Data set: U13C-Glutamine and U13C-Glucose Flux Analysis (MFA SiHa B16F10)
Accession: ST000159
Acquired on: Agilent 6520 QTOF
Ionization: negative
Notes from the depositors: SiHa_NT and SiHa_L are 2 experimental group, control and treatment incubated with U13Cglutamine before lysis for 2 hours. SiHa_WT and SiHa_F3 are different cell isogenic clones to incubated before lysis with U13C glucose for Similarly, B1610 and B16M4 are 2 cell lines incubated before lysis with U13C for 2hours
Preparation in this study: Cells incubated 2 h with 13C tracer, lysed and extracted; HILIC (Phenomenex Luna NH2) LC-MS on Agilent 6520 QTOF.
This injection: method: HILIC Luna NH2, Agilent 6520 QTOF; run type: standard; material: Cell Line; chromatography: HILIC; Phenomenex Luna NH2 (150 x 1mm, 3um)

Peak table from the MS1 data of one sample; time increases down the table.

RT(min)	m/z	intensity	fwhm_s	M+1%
30.48	212.077	9.6e2	44	-
30.51	968.008	7.8e2	9	-
30.54	325.022	1.1e3	11	-
30.54	434.971	1.1e3	139	34
30.54	311.901	1.0e3	47	-
30.54	407.159	9.0e2	72	-
30.56	465.143	1.6e3	12	-
30.56	364.890	1.0e3	30	-
30.58	214.913	9.3e2	59	-
30.58	261.128	8.9e2	17	-
30.59	196.995	7.6e2	15	-
30.61	430.833	1.0e3	39	-
30.61	399.867	8.0e2	4	-
30.64	312.988	8.7e2	8	-
30.66	261.057	1.0e3	22	-
30.68	552.818	1.1e3	64	-
30.68	209.066	1.0e3	16	-
30.68	205.158	7.8e2	31	-
30.69	209.068	1.0e3	28	-
30.71	600.231	8.4e2	15	-
30.73	241.218	9.0e2	24	-
30.74	1030.005	8.6e2	13	-
30.74	209.933	8.0e2	43	-
30.74	257.921	7.4e2	9	-
30.76	409.241	1.4e3	105	-
30.76	393.287	9.6e2	24	-
30.76	494.950	7.9e2	15	-
30.78	272.103	7.9e2	30	-
30.79	727.990	7.6e2	50	-
30.81	600.238	9.3e2	9	-
30.83	267.147	1.0e3	26	-
30.84	291.100	9.6e2	24	-
30.84	202.053	9.1e2	36	-
30.84	415.875	8.2e2	34	-
30.84	329.096	7.3e2	26	-
30.86	194.937	1.7e3	12	-
30.88	939.999	7.4e2	94	-
30.89	447.267	7.9e2	31	-
30.91	356.990	1.3e3	11	-
30.91	194.904	1.3e3	12	-
30.91	171.137	1.0e3	21	-
30.91	514.942	8.9e2	12	-
30.91	318.888	7.9e2	67	-
30.93	430.832	8.0e2	6	-
30.94	443.133	9.0e2	44	-
30.94	361.189	8.5e2	12	-
30.96	312.903	8.2e2	28	-
30.98	327.022	7.8e2	23	-
30.98	175.163	7.7e2	51	-
30.99	294.891	9.1e2	11	-
30.99	380.901	7.9e2	17	-
31.01	465.147	1.5e3	11	-
31.01	286.101	7.6e2	19	-
31.03	325.029	1.5e3	28	-
31.03	134.973	8.9e2	38	-
31.03	430.838	7.7e2	11	-
31.04	494.944	8.2e2	7	-
31.06	435.081	1.3e3	42	-
31.08	171.139	1.0e3	46	-
31.08	257.924	7.7e2	14	-
31.09	233.046	1.8e3	136	-
31.09	143.107	1.4e3	80	-
31.09	209.069	1.0e3	28	-
31.09	241.215	8.5e2	35	-
31.11	253.019	1.7e3	31	-
31.11	194.931	1.6e3	10	-
31.11	277.119	8.2e2	41	-
31.13	294.888	1.2e3	47	-
31.16	413.871	8.3e2	6	-
31.19	176.928	8.4e2	15	-
31.19	304.164	7.7e2	9	-
31.21	267.146	9.0e2	7	-
31.23	430.833	8.7e2	28	-
31.23	195.034	7.4e2	23	-
31.26	141.016	8.6e2	55	-
31.26	137.936	8.4e2	48	-
31.28	465.148	1.7e3	5	-
31.28	463.322	1.4e3	30	-
31.28	600.233	8.9e2	49	-
31.28	312.903	8.6e2	33	-
31.28	358.875	7.4e2	22	-
31.29	517.092	8.1e2	23	32
31.33	325.025	1.3e3	21	-
31.33	264.005	1.0e3	14	-
31.33	403.306	7.6e2	40	-
31.34	289.061	1.7e3	7	-
31.36	291.101	9.8e2	17	-
31.38	465.146	1.6e3	12	-
31.38	578.816	7.4e2	50	-
31.39	291.094	8.5e2	12	-
31.39	514.943	7.8e2	28	-
31.39	195.040	7.6e2	17	-
31.39	261.056	7.3e2	10	-
31.41	263.102	8.5e2	22	-
31.41	415.871	8.4e2	13	-
31.43	293.889	1.1e3	67	-
31.44	272.102	8.5e2	20	-
31.44	264.008	8.0e2	28	-
31.46	267.145	8.5e2	42	-
31.46	432.264	7.7e2	10	-
31.48	326.027	9.0e2	16	-
31.48	345.087	8.0e2	12	-
31.49	287.913	1.0e3	16	-
31.49	312.988	7.4e2	26	-
31.51	409.236	1.2e3	9	-
31.51	253.017	9.9e2	9	-
31.51	214.915	7.3e2	33	-
31.58	409.241	1.1e3	22	-
31.58	212.079	8.6e2	11	-
31.64	192.069	1.1e3	80	-
31.66	241.218	8.4e2	22	-
31.68	261.060	7.6e2	9	-
31.69	409.237	9.5e2	8	41
31.69	195.039	7.5e2	13	-
31.71	389.308	1.3e3	114	-
31.71	594.774	7.6e2	30	-
31.73	194.905	1.6e3	22	-
31.73	443.131	1.0e3	13	-
31.73	727.992	7.3e2	40	-
31.74	393.290	1.0e3	104	-
31.74	171.136	1.0e3	12	-
31.74	209.066	9.4e2	49	-
31.74	940.010	8.0e2	13	-
31.74	1000.922	7.7e2	67	-
31.76	440.872	8.3e2	70	-
31.78	257.923	7.4e2	25	-
31.79	535.808	1.2e3	48	-
31.79	407.154	8.2e2	8	-
31.79	286.104	7.8e2	9	-
31.81	194.933	1.6e3	10	-
31.83	294.892	8.5e2	7	-
31.84	194.937	1.5e3	7	-
31.84	199.171	7.9e2	34	-
31.88	327.027	7.3e2	16	-
31.89	418.076	8.9e2	51	-
31.93	150.931	8.6e2	6	-
31.96	409.237	1.1e3	13	-
31.96	443.127	8.4e2	14	-
31.98	325.028	1.3e3	51	-
31.98	439.109	1.1e3	14	-
31.98	277.117	8.0e2	38	-
31.98	209.933	7.9e2	10	-
31.99	263.100	8.1e2	13	-
32.01	334.143	1.0e3	46	-
32.01	364.884	7.7e2	14	-
32.01	361.189	7.6e2	23	-
32.03	409.242	1.2e3	26	-
32.03	354.853	8.0e2	18	-
32.04	291.100	1.0e3	8	-
32.04	267.148	9.3e2	28	-
32.08	235.180	1.6e3	214	-
32.08	367.242	1.1e3	7	-
32.09	439.115	1.3e3	20	-
32.09	150.934	1.1e3	49	-
32.09	457.831	8.8e2	84	-
32.11	290.061	7.8e2	9	-
32.11	443.136	7.3e2	9	-
32.11	205.159	7.3e2	27	-
32.13	241.219	8.5e2	16	-
32.13	458.828	8.1e2	37	-
32.13	272.101	7.6e2	71	-
32.14	536.808	7.4e2	19	-
32.16	333.266	7.5e2	18	-
32.18	212.076	9.2e2	32	-
32.18	287.911	8.3e2	84	-
32.19	407.156	9.2e2	28	-
32.19	265.005	7.8e2	4	-
32.21	338.898	1.4e3	9	-
32.21	253.016	1.3e3	6	-
32.21	234.925	1.2e3	7	-
32.21	264.007	8.5e2	28	-
32.21	293.892	8.2e2	11	-
32.23	334.142	7.4e2	9	-
32.24	476.840	1.5e3	95	-
32.24	294.888	8.9e2	52	-
32.24	442.129	7.7e2	12	-
32.26	635.210	7.3e2	9	-
32.28	214.913	8.5e2	30	-
32.28	518.850	7.7e2	23	-
32.28	727.992	7.5e2	25	-
32.29	465.155	1.6e3	6	-
32.29	291.095	1.0e3	20	-
32.33	414.873	1.8e3	140	-
32.33	276.101	8.6e2	12	-
32.33	195.031	7.7e2	14	-
32.34	234.921	1.3e3	14	-
32.34	98.952	1.1e3	53	-
32.39	370.867	1.8e3	50	-
32.44	318.149	1.1e3	42	-
32.44	409.238	9.6e2	22	-
32.44	334.146	8.3e2	12	-
32.46	285.046	1.5e3	78	-
32.46	409.244	1.1e3	8	-
32.46	121.031	7.7e2	17	-
32.48	177.041	1.8e3	153	-
32.48	249.028	1.7e3	8	-
32.48	361.190	7.3e2	23	-
32.49	234.923	1.6e3	76	-
32.49	600.236	9.0e2	26	-
32.49	312.904	8.7e2	27	-
